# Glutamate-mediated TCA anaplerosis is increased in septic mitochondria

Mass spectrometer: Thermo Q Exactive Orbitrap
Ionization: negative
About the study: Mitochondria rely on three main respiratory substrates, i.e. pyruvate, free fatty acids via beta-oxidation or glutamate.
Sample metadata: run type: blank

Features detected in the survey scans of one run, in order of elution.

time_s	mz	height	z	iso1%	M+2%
2117	115.921	3.0e6	-	-	-
2134	187.010	2.6e5	-	-	-
2138	99.009	1.5e5	-	-	-
2140	115.921	2.2e6	-	-	-
2141	201.026	2.6e6	-	-	-
2144	187.010	2.1e5	-	-	-
2148	99.009	1.5e5	-	-	-
2149	115.921	2.0e6	-	-	-
2156	159.103	2.7e6	-	-	-
2162	99.009	2.0e5	-	-	-
2167	116.929	1.0e6	-	-	-
2167	187.010	1.7e5	-	-	-
2173	187.010	1.8e5	-	-	-
2181	212.980	2.0e5	-	-	-
2191	139.000	2.3e6	-	-	-
2197	139.000	2.1e6	-	-	-
2204	139.000	2.7e6	-	-	-
